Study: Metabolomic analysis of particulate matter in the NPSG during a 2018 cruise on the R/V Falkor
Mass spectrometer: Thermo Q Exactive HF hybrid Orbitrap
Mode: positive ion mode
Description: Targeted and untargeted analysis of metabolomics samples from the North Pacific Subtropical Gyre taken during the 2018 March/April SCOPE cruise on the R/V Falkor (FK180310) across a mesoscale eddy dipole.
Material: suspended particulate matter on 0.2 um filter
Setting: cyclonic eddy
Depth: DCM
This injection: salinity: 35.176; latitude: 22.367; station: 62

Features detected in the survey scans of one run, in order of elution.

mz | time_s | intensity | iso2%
795.740 | 1241 | 1.2e5 | -
444.855 | 1242 | 1.4e5 | -
780.837 | 1243 | 1.3e5 | -
110.072 | 1243 | 9.0e4 | -
551.340 | 1244 | 1.7e5 | -
128.847 | 1244 | 1.6e5 | -
684.798 | 1245 | 2.1e5 | -
505.843 | 1245 | 1.7e5 | -
137.984 | 1245 | 1.3e5 | -
276.941 | 1245 | 1.1e5 | -
820.291 | 1245 | 1.1e5 | -
784.746 | 1245 | 1.8e5 | -
124.087 | 1245 | 1.7e5 | -
94.930 | 1245 | 1.3e5 | -
863.814 | 1245 | 1.3e5 | -
181.170 | 1245 | 9.5e4 | -
613.780 | 1245 | 7.8e4 | -
458.875 | 1247 | 1.2e5 | -
145.931 | 1247 | 8.9e4 | -
602.850 | 1248 | 2.6e5 | -
128.845 | 1248 | 2.1e5 | -
591.859 | 1248 | 1.6e5 | -
616.816 | 1248 | 1.2e5 | -
227.309 | 1249 | 2.3e5 | -
94.547 | 1249 | 1.6e5 | -
498.357 | 1249 | 9.6e4 | -
360.923 | 1250 | 1.7e5 | -
892.780 | 1250 | 1.5e5 | -
514.834 | 1250 | 1.5e5 | -
129.063 | 1250 | 1.4e5 | -
374.893 | 1250 | 1.3e5 | -
675.781 | 1250 | 1.3e5 | -
231.116 | 1251 | 1.4e5 | -
827.741 | 1251 | 1.3e5 | -
598.844 | 1252 | 2.6e5 | -
799.781 | 1252 | 2.0e5 | -
642.807 | 1252 | 2.0e5 | -
128.877 | 1252 | 1.7e5 | -
569.815 | 1252 | 1.5e5 | -
443.904 | 1252 | 1.2e5 | -
235.850 | 1252 | 1.2e5 | -
802.820 | 1252 | 2.6e5 | -
803.286 | 1252 | 2.0e5 | -
111.081 | 1252 | 1.2e5 | -
866.725 | 1253 | 1.9e5 | -
635.323 | 1253 | 1.5e5 | -
444.855 | 1253 | 1.4e5 | -
242.915 | 1253 | 1.3e5 | -
851.292 | 1253 | 1.3e5 | -
863.817 | 1254 | 2.1e5 | -
622.798 | 1254 | 1.9e5 | -
213.939 | 1254 | 1.9e5 | -
700.799 | 1254 | 1.5e5 | -
121.974 | 1254 | 1.0e5 | -
567.843 | 1255 | 2.0e5 | -
111.040 | 1255 | 1.6e5 | -
868.731 | 1255 | 1.5e5 | -
73.066 | 1255 | 1.3e5 | -
730.296 | 1255 | 1.3e5 | -
421.871 | 1256 | 1.1e5 | -
186.918 | 1256 | 9.7e4 | -
237.110 | 1257 | 1.6e5 | -
80.050 | 1257 | 9.3e4 | -
784.745 | 1258 | 2.6e5 | -
129.031 | 1258 | 2.4e5 | -
560.358 | 1258 | 2.2e5 | -
638.798 | 1258 | 1.7e5 | -
547.833 | 1258 | 1.6e5 | -
657.304 | 1258 | 1.5e5 | -
768.780 | 1258 | 1.3e5 | -
809.800 | 1258 | 1.3e5 | -
562.331 | 1258 | 1.2e5 | -
549.806 | 1259 | 1.8e5 | -
653.797 | 1259 | 1.5e5 | -
750.805 | 1259 | 1.5e5 | -
82.014 | 1259 | 1.4e5 | -
400.871 | 1259 | 1.4e5 | -
132.102 | 1259 | 1.2e5 | -
233.991 | 1259 | 1.2e5 | -
505.842 | 1259 | 9.9e4 | -
129.062 | 1260 | 2.5e5 | -
549.367 | 1260 | 1.3e5 | -
708.814 | 1260 | 1.3e5 | -
94.546 | 1260 | 2.5e5 | -
668.295 | 1260 | 1.8e5 | -
316.907 | 1260 | 1.2e5 | -
761.797 | 1261 | 2.7e5 | -
810.773 | 1261 | 2.0e5 | -
845.278 | 1261 | 1.9e5 | -
498.357 | 1261 | 1.5e5 | -
94.930 | 1261 | 1.3e5 | -
80.954 | 1261 | 1.1e5 | -
292.875 | 1261 | 1.1e5 | -
510.852 | 1262 | 2.6e5 | -
529.358 | 1262 | 1.6e5 | -
659.278 | 1262 | 1.4e5 | -
128.845 | 1263 | 2.4e5 | -
726.790 | 1263 | 2.2e5 | -
624.832 | 1263 | 1.9e5 | -
209.942 | 1263 | 1.4e5 | -
